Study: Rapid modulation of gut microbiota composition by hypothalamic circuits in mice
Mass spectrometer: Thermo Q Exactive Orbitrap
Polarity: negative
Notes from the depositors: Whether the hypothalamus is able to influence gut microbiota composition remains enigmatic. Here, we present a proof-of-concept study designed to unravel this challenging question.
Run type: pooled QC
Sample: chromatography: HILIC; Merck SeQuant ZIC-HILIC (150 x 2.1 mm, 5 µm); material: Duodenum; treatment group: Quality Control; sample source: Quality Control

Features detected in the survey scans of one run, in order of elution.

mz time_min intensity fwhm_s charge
191.995 6.45 3.3e4 17 -
244.986 6.45 3.1e4 17 -
110.026 6.45 2.9e4 20 -
303.233 6.45 2.3e4 46 -
750.547 6.51 5.7e5 13 -
722.515 6.51 5.4e5 13 -
508.221 6.51 4.0e5 10 1
748.531 6.51 2.3e5 20 1
179.003 6.51 2.1e5 13 -
182.998 6.51 2.0e5 65 -
752.558 6.51 7.4e4 13 -
724.526 6.51 6.3e4 13 -
499.292 6.51 4.0e4 36 -
122.026 6.51 3.2e4 52 -
790.541 6.56 4.9e5 13 -
764.526 6.56 3.4e5 13 -
857.521 6.56 2.7e5 13 1
90.982 6.56 1.6e5 33 -
139.008 6.62 2.1e5 13 -
80.966 6.62 1.9e5 13 -
738.508 6.67 5.4e5 13 1
118.024 6.67 4.8e4 23 -
740.523 6.73 3.6e5 13 1
91.027 6.73 2.2e5 16 -
714.509 6.78 4.3e5 19 1
515.320 6.78 3.1e5 13 -
128.825 6.78 1.8e5 13 -
514.601 6.78 1.2e5 16 -
271.127 6.78 1.1e5 20 -
79.955 6.78 3.8e4 20 -
71.795 6.78 2.5e4 13 -
833.519 6.84 2.2e5 19 -
514.347 6.84 1.6e5 13 -
513.979 6.84 1.1e5 13 -
132.985 6.84 2.5e4 26 -
835.529 6.89 5.3e4 13 -
496.271 6.89 5.0e4 56 -
218.050 6.94 3.0e5 16 -
706.313 6.94 2.8e5 19 -
861.553 6.94 2.0e5 23 1
177.041 6.94 7.9e4 13 -
342.240 7.00 2.2e5 10 -
130.931 7.00 1.6e5 39 -
166.016 7.00 1.1e5 19 -
279.036 7.00 9.7e4 32 -
410.076 7.00 8.1e4 13 -
138.032 7.00 7.7e4 36 -
165.031 7.00 7.6e4 49 -
300.952 7.00 5.8e4 39 -
285.002 7.00 5.6e4 42 -
112.991 7.00 5.1e4 23 -
182.047 7.00 5.0e4 16 -
325.184 7.00 4.3e4 42 -
134.896 7.00 3.9e4 42 -
228.010 7.05 5.0e5 13 -
528.263 7.05 5.0e5 13 1
135.972 7.05 4.2e5 58 -
136.864 7.05 4.1e5 16 -
377.070 7.05 3.3e5 13 -
182.983 7.05 3.1e5 61 -
297.046 7.05 3.0e5 19 -
83.026 7.05 2.7e5 71 -
457.026 7.05 1.8e5 13 -
248.080 7.05 1.2e5 19 -
80.964 7.05 1.1e5 23 -
164.048 7.05 7.5e4 32 -
116.930 7.05 6.7e4 26 -
137.026 7.05 6.0e4 91 -
136.016 7.05 5.3e4 65 -
91.020 7.05 4.9e4 45 -
155.875 7.05 4.7e4 19 -
229.087 7.05 4.0e4 42 -
85.030 7.10 5.2e5 48 -
365.036 7.10 3.0e5 13 1
383.047 7.10 2.4e5 23 -
325.041 7.10 2.1e5 19 -
292.031 7.10 1.8e5 19 -
83.014 7.10 1.4e5 32 -
263.040 7.10 1.3e5 19 -
168.015 7.10 1.3e5 13 -
371.004 7.10 1.2e5 29 -
354.921 7.10 1.2e5 45 -
90.028 7.10 1.2e5 74 -
63.505 7.10 1.2e5 19 -
255.013 7.10 9.1e4 26 -
723.479 7.10 9.1e4 23 2
124.016 7.10 8.4e4 68 -
337.019 7.10 7.3e4 32 -
409.236 7.10 6.5e4 49 -
69.009 7.10 6.3e4 75 -
140.037 7.10 6.3e4 52 -
248.922 7.10 5.5e4 13 -
122.001 7.10 5.5e4 19 -
138.972 7.10 5.3e4 16 -
666.164 7.10 4.0e4 45 -
366.985 7.10 3.9e4 49 -
169.015 7.10 3.4e4 13 -
187.862 7.16 5.4e5 16 -
160.843 7.16 5.1e5 16 -
162.840 7.16 4.6e5 16 -
189.859 7.16 3.5e5 16 -
182.998 7.16 2.5e5 32 -
147.031 7.16 2.4e5 52 -
164.837 7.16 1.6e5 16 -
146.029 7.16 1.5e5 23 -
322.957 7.16 1.5e5 19 -
352.924 7.16 1.3e5 29 -
347.026 7.16 1.3e5 19 -
214.880 7.16 1.2e5 13 -
152.987 7.16 1.1e5 23 -
296.981 7.16 1.1e5 23 -
101.025 7.16 1.0e5 65 -
250.003 7.16 8.2e4 39 -
126.021 7.16 8.0e4 48 -
195.812 7.16 7.0e4 16 -
192.930 7.16 5.0e4 19 -
182.922 7.16 4.6e4 45 -
244.985 7.16 4.5e4 42 -
437.267 7.16 3.9e4 36 -
287.001 7.16 3.8e4 32 -
168.031 7.16 3.6e4 23 -
256.949 7.21 5.1e5 13 -
254.951 7.21 4.7e5 13 -
243.171 7.21 4.1e5 13 -
180.814 7.21 4.0e5 13 -
66.010 7.21 2.9e5 52 -
126.924 7.21 2.9e5 13 -
124.926 7.21 2.6e5 13 -
254.933 7.21 2.3e5 13 -
252.935 7.21 1.9e5 13 -
96.010 7.21 1.6e5 71 -
72.993 7.21 8.3e4 42 -
137.037 7.21 8.1e4 48 -
109.042 7.21 7.3e4 75 -
116.908 7.21 5.4e4 71 -
79.956 7.21 4.4e4 32 -
310.932 7.21 4.0e4 19 -
228.903 7.21 3.6e4 52 -
329.019 7.21 3.0e4 23 -
199.997 7.27 2.7e5 16 -
139.014 7.27 1.2e5 19 -
73.030 7.27 9.9e4 26 -
221.894 7.27 9.5e4 13 -
64.970 7.27 6.4e4 13 -
281.016 7.27 6.4e4 32 -
91.021 7.27 5.7e4 29 -
158.083 7.27 4.6e4 49 -
129.938 7.27 4.2e4 42 -
110.001 7.27 3.9e4 45 -
144.068 7.27 3.9e4 42 -
191.015 7.27 3.9e4 39 -
106.006 7.27 3.7e4 23 -
172.099 7.27 2.4e4 19 -
810.530 7.32 4.8e5 13 1
236.971 7.32 3.9e5 13 -
313.023 7.32 3.3e5 13 -
834.529 7.32 3.3e5 16 1
90.980 7.32 2.2e5 10 -
254.982 7.32 2.2e5 16 -
220.018 7.32 1.1e5 39 -
360.097 7.32 9.3e4 19 -
241.980 7.32 7.6e4 13 -
239.030 7.32 6.3e4 42 -
114.021 7.32 5.2e4 48 -
287.611 7.32 4.1e4 23 -
228.900 7.32 3.8e4 26 -
115.041 7.32 3.5e4 45 -
303.050 7.37 4.8e5 10 -
91.028 7.37 2.8e5 32 -
305.047 7.37 1.5e5 10 -
279.233 7.37 6.3e4 39 -
90.990 7.37 5.8e4 36 -
90.987 7.37 5.5e4 59 -
592.362 7.37 5.4e4 26 -
187.098 7.37 3.0e4 23 -
328.225 7.43 8.8e4 16 -
82.947 7.43 7.4e4 49 -
213.008 7.43 6.7e4 16 -
161.047 7.43 5.9e4 26 -
84.944 7.43 5.6e4 45 -
91.019 7.43 5.5e4 71 -
160.898 7.43 5.2e4 42 -
162.895 7.43 4.0e4 49 -
62.985 7.43 3.6e4 16 -
359.065 7.48 3.4e5 10 -
283.078 7.48 3.4e5 16 -
266.088 7.48 2.6e5 19 -
503.178 7.48 2.3e5 13 -
256.059 7.48 1.9e5 16 -
138.021 7.48 9.6e4 78 -
138.861 7.48 9.0e4 42 -
84.010 7.48 7.0e4 48 -
159.067 7.48 6.0e4 49 -
94.973 7.48 5.7e4 42 -
155.000 7.48 4.6e4 39 -
293.176 7.48 3.4e4 19 -
325.107 7.54 3.0e5 10 -
130.931 7.54 1.6e5 42 -
338.972 7.54 1.5e5 23 -
187.942 7.54 1.1e5 26 -
79.957 7.54 9.0e4 13 -
156.006 7.54 7.7e4 48 -
245.007 7.54 6.6e4 16 -
134.037 7.54 4.2e4 45 -
142.052 7.54 3.0e4 23 -
564.645 7.54 2.6e4 42 -
194.083 7.54 2.4e4 13 -
197.067 7.59 5.0e5 13 -
152.003 7.59 4.5e5 13 -
71.014 7.59 3.9e5 49 -
187.039 7.59 3.1e5 13 -
169.052 7.59 3.0e5 52 -
164.837 7.59 2.3e5 13 -
61.986 7.59 2.3e5 23 -
225.008 7.59 2.0e5 13 -
254.027 7.59 1.8e5 45 -
232.932 7.59 1.1e5 19 -
142.983 7.59 9.4e4 68 -
63.993 7.59 8.2e4 39 -
255.822 7.59 8.1e4 13 -
159.973 7.59 8.1e4 13 -
122.026 7.59 5.1e4 71 -
154.967 7.59 4.0e4 16 -
122.977 7.59 3.8e4 26 -
163.016 7.59 3.2e4 42 -
208.986 7.64 4.2e5 65 -
82.972 7.64 2.7e5 45 -
498.289 7.64 2.0e5 13 -
226.988 7.64 1.6e5 16 -
215.033 7.64 8.1e4 16 -
155.875 7.64 7.6e4 32 -
229.938 7.64 6.8e4 26 -
136.053 7.64 4.7e4 49 -
136.864 7.70 5.2e5 42 -
168.982 7.70 6.6e4 74 -
311.168 7.70 4.0e4 58 -
599.320 7.75 4.6e5 10 -
87.009 7.75 3.8e5 58 -
229.156 7.75 2.8e5 16 -
315.039 7.75 2.0e5 16 -
597.304 7.75 8.8e4 10 -
302.968 7.80 5.7e5 13 -
90.981 7.80 3.2e5 39 -
304.965 7.80 3.1e5 16 -
321.046 7.80 2.6e5 19 -
336.929 7.80 2.6e5 13 -
355.009 7.80 2.4e5 16 -
276.036 7.80 2.4e5 19 -
338.926 7.80 1.9e5 16 -
113.026 7.80 1.8e5 19 -
690.318 7.80 1.8e5 13 -
273.020 7.80 1.5e5 39 -
91.014 7.80 1.1e5 16 -
197.013 7.80 9.8e4 39 -
127.005 7.80 8.8e4 61 -
125.000 7.80 8.1e4 71 -
96.961 7.80 7.2e4 65 -
161.010 7.80 7.2e4 19 -
175.039 7.86 3.7e5 16 -
266.088 7.86 3.7e5 23 -
243.062 7.86 3.6e5 13 -
571.289 7.86 2.6e5 16 -
243.012 7.86 9.0e4 23 -
153.032 7.86 5.8e4 68 -
191.995 7.86 5.8e4 68 -
94.012 7.86 5.1e4 91 -
178.027 7.86 3.9e4 39 -
71.014 7.91 4.5e5 20 -
204.125 7.91 2.9e5 13 -
207.052 7.91 1.3e5 26 -
91.991 7.91 8.6e4 39 -
242.052 7.97 4.7e5 13 -
195.052 7.97 4.4e5 55 -
578.246 7.97 4.1e5 13 -
190.929 7.97 3.4e5 20 -
217.030 7.97 2.2e5 17 -
66.010 7.97 2.2e5 23 -
146.940 7.97 1.3e5 39 -
253.031 7.97 9.9e4 19 -
226.013 7.97 8.3e4 26 -
326.209 7.97 7.8e4 17 -
192.930 7.97 4.5e4 46 -
140.987 8.02 4.9e5 26 -
155.011 8.02 4.2e5 10 -
229.006 8.02 1.3e5 143 -
91.015 8.02 8.7e4 36 -
150.993 8.02 4.3e4 46 -
141.925 8.02 4.0e4 20 -
117.057 8.02 3.8e4 49 -
82.961 8.08 4.5e5 13 -
118.017 8.08 4.3e4 17 -
150.024 8.13 5.4e4 17 -
385.246 8.25 2.1e5 17 -
161.047 8.25 1.1e5 26 -
792.534 8.30 4.2e4 13 1
134.866 8.35 4.8e5 10 -
358.198 8.35 4.7e5 16 -
372.214 8.35 3.4e5 10 -
524.298 8.35 3.3e5 20 1
397.246 8.35 2.5e5 16 1
147.031 8.35 2.3e5 13 -
268.082 8.35 2.3e5 13 -
778.564 8.35 1.8e5 13 1
91.014 8.35 8.8e4 32 -
471.282 8.35 6.4e4 17 -
514.324 8.35 5.5e4 13 -
295.609 8.41 4.0e5 16 2
332.165 8.41 2.8e5 13 -
293.150 8.41 2.8e5 16 -
429.272 8.41 1.5e5 10 -
592.225 8.41 1.2e5 10 -
182.978 8.41 7.8e4 20 -
528.282 8.41 6.0e4 13 -
140.037 8.41 4.7e4 36 -
125.000 8.41 4.5e4 26 -
180.017 8.46 3.4e5 10 -
248.114 8.46 3.0e5 13 -
273.020 8.46 2.8e5 13 -
91.028 8.46 2.5e5 95 -
334.177 8.46 2.0e5 16 -
144.104 8.46 1.9e5 13 -
188.094 8.46 1.5e5 16 -
228.983 8.46 1.1e5 52 -
140.011 8.46 8.7e4 16 -
269.087 8.46 8.2e4 23 -
195.101 8.46 5.2e4 13 -
289.016 8.46 4.4e4 23 -
666.163 8.46 2.9e4 36 -
209.067 8.52 5.2e5 16 -
211.094 8.52 3.8e5 16 -
255.072 8.52 1.8e5 16 -
131.073 8.52 6.7e4 107 -
228.902 8.52 2.5e4 16 -
129.021 8.57 4.1e5 39 -
119.036 8.57 4.0e5 19 -
220.083 8.57 3.8e5 13 -
237.025 8.57 3.4e5 19 -
99.010 8.57 3.0e5 19 -
90.981 8.57 2.9e5 43 -
357.214 8.57 2.8e5 29 -
427.256 8.57 2.3e5 19 -
101.025 8.57 2.2e5 23 -
186.072 8.57 1.9e5 16 -
261.124 8.57 1.6e5 26 -
146.029 8.57 1.6e5 85 -
276.017 8.57 1.4e5 10 -
111.010 8.57 1.4e5 26 -
149.046 8.57 1.3e5 39 -
229.004 8.57 1.2e5 113 -
601.299 8.57 1.0e5 16 -
362.175 8.57 8.7e4 23 -
155.000 8.57 6.8e4 42 -
168.068 8.57 6.7e4 39 -
405.215 8.57 5.4e4 16 -
461.242 8.57 5.3e4 29 -
103.041 8.57 5.2e4 42 -
92.035 8.57 3.8e4 26 -
293.175 8.57 3.6e4 29 -
242.052 8.62 5.6e5 10 -
172.959 8.62 5.4e5 13 -
289.069 8.62 3.5e5 23 -
71.014 8.62 3.1e5 26 -
272.062 8.62 2.3e5 23 -
318.149 8.62 2.1e5 23 -
130.931 8.62 1.9e5 32 -
142.983 8.62 1.4e5 26 -
415.256 8.62 1.2e5 16 -
157.977 8.62 1.1e5 13 -
145.052 8.62 1.0e5 49 -
201.065 8.62 8.0e4 10 -
82.947 8.62 7.8e4 23 -
183.005 8.62 7.1e4 42 -
129.977 8.62 6.9e4 16 -
159.067 8.62 6.9e4 151 -
84.944 8.62 6.8e4 39 -
116.908 8.62 6.5e4 32 -
126.021 8.62 6.0e4 158 -
94.005 8.62 5.9e4 19 -
219.963 8.62 5.5e4 13 -
171.067 8.62 5.3e4 46 -
141.987 8.62 4.2e4 26 -
155.047 8.62 4.1e4 26 -
133.052 8.62 3.7e4 16 -
110.001 8.62 3.3e4 19 -
86.000 8.68 5.4e5 23 -
248.922 8.68 2.6e5 10 -
578.246 8.68 2.2e5 13 -
232.932 8.68 2.1e5 19 -
135.972 8.68 2.0e5 26 -
66.010 8.68 1.8e5 148 -
383.230 8.68 1.7e5 13 -
236.005 8.68 1.7e5 16 -
80.966 8.68 1.4e5 16 -
496.273 8.68 1.3e5 13 -
61.986 8.68 9.2e4 13 -
227.141 8.68 9.2e4 23 -
197.013 8.68 8.4e4 23 -
118.905 8.68 8.4e4 32 -
442.267 8.68 7.8e4 26 -
112.990 8.68 6.1e4 78 -
